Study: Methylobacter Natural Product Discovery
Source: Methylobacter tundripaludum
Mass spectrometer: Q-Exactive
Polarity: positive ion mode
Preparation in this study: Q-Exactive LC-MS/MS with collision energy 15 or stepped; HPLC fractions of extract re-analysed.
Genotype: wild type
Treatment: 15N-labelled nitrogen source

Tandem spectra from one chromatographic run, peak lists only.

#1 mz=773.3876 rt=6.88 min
m/z          int
177.088      81
207.099      100
253.140      7
261.107      33
283.151      20
293.133      10
337.159      69
367.170      6
369.186      19
381.186      23
383.201      20
413.212      10
681.341      13
711.351      42

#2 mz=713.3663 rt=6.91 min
m/z          int
163.073      8
177.088      5
207.099      9
239.125      3
261.107      39
275.122      22
293.133      14
307.148      14
337.159      100
339.175      7
351.175      17
369.186      37
607.303      3
621.319      16

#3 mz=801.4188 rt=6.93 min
m/z          int
177.088      50
198.847      7
207.099      52
248.832      7
261.107      23
310.148      20
337.159      100
381.185      8
411.196      9
439.227      8
487.248      11
514.798      7
595.058      7
801.417      12

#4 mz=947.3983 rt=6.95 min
m/z          int
283.151      6
401.149      46
425.149      20
443.159      100
518.106      5
521.224      6
597.672      7
775.634      5
789.351      6
835.699      5
873.494      6
912.641      6
929.388      24
947.398      55

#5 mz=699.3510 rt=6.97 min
m/z          int
163.073      6
177.088      4
207.099      10
261.107      45
283.151      3
291.117      9
293.133      39
325.159      27
337.159      100
355.170      8
367.170      24
369.186      37
575.278      7
607.303      12

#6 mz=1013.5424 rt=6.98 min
m/z          int
71.062       22
85.042       24
103.065      74
141.068      18
169.063      100
171.128      69
187.086      11
199.123      82
243.102      11
269.164      35
299.187      18
303.135      31
433.189      21
467.279      10

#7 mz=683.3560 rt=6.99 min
m/z          int
163.073      9
177.088      8
207.099      7
261.107      64
293.133      25
307.148      16
325.159      8
337.159      100
339.175      11
351.175      13
369.186      6
413.212      5
621.319      6
683.356      6

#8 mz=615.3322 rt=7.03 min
m/z          int
89.060       3
163.073      87
177.088      83
195.099      13
207.099      100
209.115      10
223.130      4
225.110      15
237.110      5
239.125      45
253.141      35
269.135      10
283.151      33
566.695      3

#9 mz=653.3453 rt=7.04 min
m/z          int
177.088      4
207.099      4
261.107      4
263.122      6
275.122      3
293.133      71
307.148      26
325.159      32
337.159      100
339.175      48
351.175      92
506.104      3
556.423      3
585.863      3

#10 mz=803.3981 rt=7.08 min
m/z          int
91.928       11
177.088      55
207.099      88
232.184      7
261.107      19
283.151      13
337.159      100
367.171      21
379.170      7
397.182      7
587.278      8
711.351      10
741.362      10
758.225      7

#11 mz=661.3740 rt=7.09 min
m/z          int
163.073      25
177.088      100
178.086      10
178.092      34
195.099      4
207.099      66
208.096      4
208.103      29
209.106      10
237.076      10
239.125      9
253.141      4
283.151      9
284.154      3

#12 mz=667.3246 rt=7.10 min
m/z          int
261.107      21
293.133      5
321.128      100
325.159      5
337.159      50
353.155      86

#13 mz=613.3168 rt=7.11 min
m/z          int
163.073      10
165.089      4
177.089      100
193.083      11
207.099      77
209.115      4
223.094      6
223.131      15
237.110      29
239.125      7
253.141      14
267.120      5
283.151      9
313.161      5

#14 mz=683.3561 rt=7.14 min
m/z          int
177.088      14
207.099      18
261.107      13
273.107      3
293.133      7
337.159      100
369.186      21
381.186      3
383.202      5
413.212      10
651.330      11

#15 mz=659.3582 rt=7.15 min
m/z          int
163.073      17
177.088      94
207.099      100
237.110      3
239.125      6
253.141      9
269.135      4
283.151      24

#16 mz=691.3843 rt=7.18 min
m/z          int
91.927       5
163.073      23
177.088      67
207.099      100
239.125      10
253.141      6
269.135      4
283.151      25
395.808      3
457.115      3
579.670      3
599.136      4
641.517      3
672.950      3

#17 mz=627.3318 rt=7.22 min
m/z          int
75.044       7
177.088      87
179.104      3
193.120      7
195.135      3
207.099      100
209.115      3
223.130      14
237.110      30
253.141      35
267.120      3
283.151      25
299.182      3
313.161      4

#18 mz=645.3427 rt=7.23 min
m/z          int
163.073      53
177.088      100
207.099      99
225.109      19
237.109      7
239.125      18
269.135      7
281.099      5
283.151      30
304.929      5
364.803      5
480.687      5
488.703      5
490.491      5

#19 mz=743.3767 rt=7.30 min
m/z          int
177.088      14
207.099      15
253.140      2
261.107      7
283.151      3
293.133      3
337.159      100
367.170      4
383.201      2
399.196      15
413.212      5
443.222      3
651.330      9
681.340      12

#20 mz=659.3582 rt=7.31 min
m/z          int
163.073      34
177.088      94
207.099      100
209.114      2
223.130      3
237.109      5
239.125      10
253.140      10
269.135      3
283.151      25
329.192      2

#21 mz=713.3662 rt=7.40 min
m/z          int
91.928       2
177.088      7
207.099      11
249.107      6
261.107      5
291.117      6
305.133      6
337.159      100
367.170      49
369.186      32
383.202      2
399.197      6
413.212      9
651.330      7

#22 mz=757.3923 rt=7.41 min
m/z          int
177.088      29
207.099      24
283.151      4
305.133      3
337.159      100
369.186      2
381.186      16
383.202      5
397.181      3
413.212      5
757.394      8

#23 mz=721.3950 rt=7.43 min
m/z          int
163.073      11
177.089      84
207.099      100
239.125      8
253.141      10
269.135      12
283.151      44
296.149      7
305.951      6
394.459      7
493.729      7
530.080      6
532.348      8
678.160      6

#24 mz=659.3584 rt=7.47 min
m/z          int
75.044       2
163.073      16
177.089      78
207.099      100
223.131      4
237.109      3
239.125      7
253.141      11
269.136      4
283.151      25

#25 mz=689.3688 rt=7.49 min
m/z          int
91.927       2
163.073      15
177.089      87
207.099      100
237.110      2
239.125      9
253.141      14
283.151      24
301.162      2
331.209      2

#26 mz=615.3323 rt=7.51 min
m/z          int
163.073      23
177.089      61
191.066      100
195.099      5
207.099      73
223.131      5
237.110      6
239.125      25
253.141      34
269.136      13
283.151      25
327.184      7
345.195      25
359.143      6

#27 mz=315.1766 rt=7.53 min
m/z          int
163.073      11
177.089      100
207.099      26
253.141      5

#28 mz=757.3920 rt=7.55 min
m/z          int
71.062       4
91.927       7
163.073      6
177.088      45
207.099      30
261.107      4
275.052      5
302.799      4
337.159      100
397.181      4
443.168      16
493.598      4
512.868      4
518.352      4

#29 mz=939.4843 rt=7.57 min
m/z          int
217.081      2
249.107      15
261.107      3
281.133      3
293.133      48
325.159      56
337.159      100
563.277      8
595.303      2
639.330      5

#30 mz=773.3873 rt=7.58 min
m/z          int
177.088      24
207.099      41
261.106      6
283.151      7
291.117      16
305.132      6
337.159      100
367.170      51
369.186      8
397.181      52
398.241      14
399.196      17
429.207      57
711.351      21
